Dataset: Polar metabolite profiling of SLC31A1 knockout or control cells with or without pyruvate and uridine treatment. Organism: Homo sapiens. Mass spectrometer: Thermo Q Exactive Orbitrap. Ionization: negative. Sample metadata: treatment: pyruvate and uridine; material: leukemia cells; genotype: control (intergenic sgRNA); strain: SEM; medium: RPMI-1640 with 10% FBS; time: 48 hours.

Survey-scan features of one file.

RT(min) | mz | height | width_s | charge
11.95 | 129.039 | 9.3e4 | 17 | -
11.95 | 257.982 | 7.3e4 | 5 | -
11.97 | 169.992 | 1.5e6 | 193 | 1
11.97 | 153.991 | 4.9e5 | 18 | -
11.97 | 119.035 | 1.8e5 | 179 | -
11.97 | 583.117 | 1.5e5 | 17 | 1
11.97 | 185.009 | 1.4e5 | 20 | -
11.97 | 205.035 | 1.2e5 | 9 | -
11.97 | 156.004 | 1.2e5 | 9 | -
11.97 | 123.056 | 1.0e5 | 188 | -
11.97 | 503.981 | 8.8e4 | 12 | -
11.97 | 310.989 | 7.6e4 | 14 | -
11.97 | 235.943 | 6.9e4 | 5 | -
12.00 | 333.047 | 1.3e6 | 28 | -
12.00 | 362.042 | 6.6e5 | 20 | -
12.00 | 247.010 | 4.5e5 | 12 | -
12.00 | 421.063 | 4.4e5 | 20 | 1
12.00 | 405.068 | 1.9e5 | 76 | -
12.00 | 337.059 | 1.5e5 | 9 | -
12.00 | 177.030 | 1.4e5 | 124 | -
12.00 | 604.071 | 1.2e5 | 10 | 1
12.00 | 497.079 | 1.0e5 | 34 | -
12.00 | 516.965 | 9.1e4 | 21 | -
12.00 | 139.004 | 9.0e4 | 11 | -
12.00 | 458.903 | 9.0e4 | 21 | -
12.00 | 144.030 | 8.4e4 | 18 | -
12.02 | 453.089 | 6.6e5 | 75 | 1
12.03 | 359.026 | 4.8e5 | 17 | -
12.03 | 319.049 | 1.1e5 | 23 | -
12.03 | 185.112 | 8.3e4 | 6 | -
12.03 | 227.202 | 8.2e4 | 16 | -
12.03 | 344.978 | 7.6e4 | 12 | -
12.05 | 469.084 | 2.6e5 | 18 | 1
12.05 | 171.103 | 9.3e4 | 9 | -
12.05 | 274.057 | 9.3e4 | 15 | -
12.07 | 364.041 | 3.1e5 | 20 | -
12.08 | 335.062 | 4.0e5 | 81 | -
12.08 | 112.012 | 1.1e5 | 52 | -
12.08 | 171.030 | 9.4e4 | 55 | -
12.08 | 360.029 | 8.4e4 | 17 | -
12.08 | 84.009 | 8.0e4 | 230 | -
12.08 | 251.470 | 7.7e4 | 13 | -
12.08 | 377.036 | 6.9e4 | 5 | -
12.10 | 263.041 | 1.9e5 | 25 | -
12.10 | 287.041 | 1.7e5 | 21 | -
12.10 | 493.064 | 8.3e4 | 19 | -
12.12 | 485.023 | 8.6e4 | 12 | 1
12.13 | 112.988 | 2.5e5 | 34 | -
12.13 | 481.977 | 1.6e5 | 17 | -
12.13 | 200.998 | 1.6e5 | 351 | -
12.13 | 357.047 | 1.3e5 | 21 | -
12.13 | 301.020 | 1.1e5 | 15 | -
12.13 | 219.051 | 1.0e5 | 25 | -
12.13 | 174.041 | 7.8e4 | 181 | -
12.13 | 229.036 | 7.1e4 | 30 | -
12.13 | 148.033 | 7.1e4 | 230 | -
12.15 | 237.025 | 2.4e5 | 12 | -
12.15 | 173.009 | 1.6e6 | 17 | 1
12.15 | 229.977 | 3.1e5 | 72 | -
12.15 | 559.098 | 1.3e5 | 17 | -
12.15 | 189.021 | 1.2e5 | 20 | -
12.17 | 461.057 | 9.0e5 | 17 | 1
12.17 | 535.094 | 8.0e4 | 17 | -
12.18 | 193.035 | 9.5e4 | 26 | -
12.18 | 385.063 | 9.3e4 | 23 | -
12.18 | 171.988 | 7.1e4 | 46 | -
12.20 | 80.965 | 8.9e5 | 5 | -
12.20 | 259.046 | 5.7e5 | 21 | -
12.20 | 257.030 | 3.7e5 | 15 | 1
12.20 | 212.002 | 3.6e5 | 211 | -
12.20 | 421.043 | 3.5e5 | 12 | -
12.20 | 291.036 | 2.9e5 | 54 | -
12.20 | 247.046 | 1.4e5 | 17 | -
12.20 | 420.047 | 1.0e5 | 12 | -
12.20 | 134.047 | 9.6e4 | 354 | -
12.20 | 153.946 | 9.2e4 | 9 | -
12.20 | 363.057 | 9.0e4 | 32 | -
12.20 | 330.047 | 7.3e4 | 16 | -
12.20 | 82.961 | 7.0e4 | 57 | -
12.23 | 339.058 | 8.1e5 | 17 | 1
12.23 | 153.991 | 2.0e5 | 15 | -
12.23 | 251.041 | 9.7e4 | 11 | -
12.23 | 379.053 | 8.0e4 | 45 | -
12.26 | 288.036 | 8.4e4 | 14 | -
12.26 | 153.019 | 7.6e4 | 123 | -
12.26 | 249.062 | 7.6e4 | 13 | -
12.26 | 377.053 | 7.0e4 | 14 | -
12.28 | 307.031 | 4.5e5 | 13 | 1
12.28 | 267.072 | 2.7e5 | 13 | 1
12.28 | 378.049 | 2.5e5 | 29 | -
12.28 | 449.057 | 2.2e5 | 35 | -
12.28 | 185.987 | 1.7e5 | 105 | -
12.28 | 565.105 | 1.3e5 | 48 | -
12.28 | 153.992 | 1.1e5 | 6 | -
12.28 | 317.052 | 1.1e5 | 53 | -
12.28 | 96.009 | 9.1e4 | 344 | -
12.28 | 507.099 | 7.6e4 | 35 | -
12.31 | 75.009 | 4.4e5 | 342 | -
12.31 | 599.112 | 9.3e4 | 38 | 1
12.31 | 345.047 | 7.9e4 | 26 | -
12.31 | 130.999 | 7.3e4 | 22 | -
12.33 | 349.042 | 2.8e5 | 15 | -
12.33 | 533.078 | 1.4e5 | 45 | -
12.35 | 403.052 | 1.4e5 | 17 | -
12.36 | 431.048 | 1.8e5 | 18 | -
12.36 | 150.002 | 9.4e4 | 49 | -
12.38 | 249.025 | 1.6e5 | 14 | -
12.41 | 80.965 | 8.6e5 | 23 | -
12.41 | 141.019 | 1.9e5 | 54 | -
12.44 | 135.030 | 1.5e6 | 6 | -
12.44 | 371.026 | 1.8e5 | 20 | 1
12.44 | 341.016 | 8.1e4 | 17 | -
12.46 | 312.037 | 3.2e5 | 17 | -
12.46 | 87.009 | 5.2e5 | 15 | -
12.46 | 341.073 | 1.6e5 | 15 | 1
12.46 | 153.990 | 1.3e5 | 18 | -
12.46 | 197.997 | 9.9e4 | 17 | -
12.48 | 451.074 | 3.1e5 | 51 | -
12.49 | 216.015 | 1.6e6 | 26 | 1
12.49 | 427.054 | 5.7e5 | 32 | 1
12.49 | 172.025 | 5.6e5 | 28 | -
12.49 | 185.112 | 8.8e4 | 337 | -
12.49 | 315.995 | 8.3e4 | 15 | -
12.49 | 463.074 | 7.0e4 | 42 | -
12.51 | 426.058 | 1.5e5 | 34 | -
12.54 | 261.025 | 4.6e5 | 30 | 1
12.54 | 112.988 | 2.4e5 | 71 | -
12.54 | 391.053 | 1.4e5 | 42 | -
12.54 | 130.051 | 1.2e5 | 351 | -
12.54 | 115.076 | 7.9e4 | 341 | -
12.56 | 105.019 | 8.3e5 | 15 | -
12.56 | 387.057 | 2.6e5 | 23 | -
12.56 | 381.032 | 1.8e5 | 15 | -
12.59 | 361.042 | 5.9e5 | 17 | -
12.59 | 353.037 | 2.9e5 | 14 | -
12.59 | 309.047 | 1.5e5 | 30 | -
12.64 | 567.123 | 8.2e4 | 15 | 1
12.64 | 505.063 | 7.8e4 | 11 | -
12.67 | 185.009 | 1.4e5 | 25 | -
12.67 | 231.051 | 1.4e5 | 18 | -
12.69 | 579.028 | 1.8e5 | 11 | 1
12.69 | 369.009 | 1.3e5 | 15 | 1
12.69 | 477.068 | 8.2e4 | 17 | -
12.69 | 166.999 | 6.9e4 | 20 | -
12.71 | 515.089 | 3.0e5 | 34 | -
12.71 | 285.025 | 1.5e5 | 17 | -
12.71 | 408.047 | 7.4e4 | 31 | -
12.72 | 187.966 | 3.8e5 | 15 | -
12.74 | 143.976 | 2.0e5 | 15 | -
12.74 | 397.043 | 1.2e5 | 31 | -
12.74 | 162.894 | 8.4e4 | 42 | -
12.74 | 516.093 | 7.0e4 | 23 | -
12.76 | 345.059 | 1.0e5 | 12 | -
12.77 | 159.030 | 7.0e5 | 14 | 1
12.77 | 245.030 | 3.3e5 | 17 | 1
12.77 | 581.100 | 8.5e4 | 60 | -
12.79 | 231.015 | 7.3e5 | 14 | -
12.79 | 80.965 | 8.8e5 | 28 | -
12.79 | 105.019 | 8.2e5 | 66 | -
12.79 | 189.041 | 1.1e5 | 39 | -
12.79 | 477.089 | 7.7e4 | 27 | 1
12.82 | 139.004 | 1.1e5 | 32 | -
12.82 | 154.003 | 8.3e4 | 6 | -
12.85 | 169.014 | 6.5e5 | 19 | 1
12.85 | 303.036 | 3.1e5 | 29 | -
12.85 | 187.025 | 2.7e5 | 22 | -
12.85 | 379.033 | 1.8e5 | 15 | -
12.87 | 157.014 | 2.5e5 | 22 | -
12.87 | 219.015 | 2.5e5 | 26 | -
12.90 | 73.029 | 1.8e5 | 25 | -
12.90 | 215.997 | 8.4e4 | 19 | -
12.92 | 537.106 | 1.3e5 | 34 | -
12.92 | 210.986 | 1.2e5 | 15 | -
12.92 | 379.016 | 1.1e5 | 8 | -
12.92 | 124.988 | 8.2e4 | 22 | -
12.95 | 391.032 | 1.2e5 | 21 | -
12.95 | 493.063 | 1.2e5 | 29 | -
12.95 | 339.046 | 1.1e5 | 14 | -
12.95 | 297.047 | 7.7e4 | 26 | -
12.97 | 135.030 | 1.5e6 | 9 | -
12.97 | 154.003 | 7.1e4 | 15 | -
12.99 | 591.085 | 7.1e4 | 25 | 1
13.03 | 424.055 | 8.3e4 | 34 | -
13.05 | 307.031 | 4.6e5 | 17 | 1
13.08 | 370.956 | 1.1e5 | 23 | 1
13.10 | 367.053 | 2.3e5 | 29 | -
13.10 | 135.030 | 1.5e6 | 11 | -
13.10 | 292.978 | 1.6e5 | 17 | 1
13.10 | 140.983 | 1.4e5 | 12 | -
13.10 | 659.094 | 1.2e5 | 15 | -
13.10 | 72.993 | 1.1e5 | 29 | -
13.10 | 134.025 | 7.6e4 | 127 | -
13.12 | 365.037 | 1.5e5 | 20 | 1
13.13 | 293.052 | 1.2e5 | 28 | 1
13.16 | 343.031 | 1.3e5 | 20 | -
13.23 | 387.058 | 2.0e5 | 17 | -
13.23 | 319.031 | 5.1e5 | 22 | 1
13.23 | 373.042 | 3.1e5 | 17 | -
13.23 | 467.069 | 8.9e4 | 58 | -
13.25 | 419.047 | 4.7e5 | 20 | -
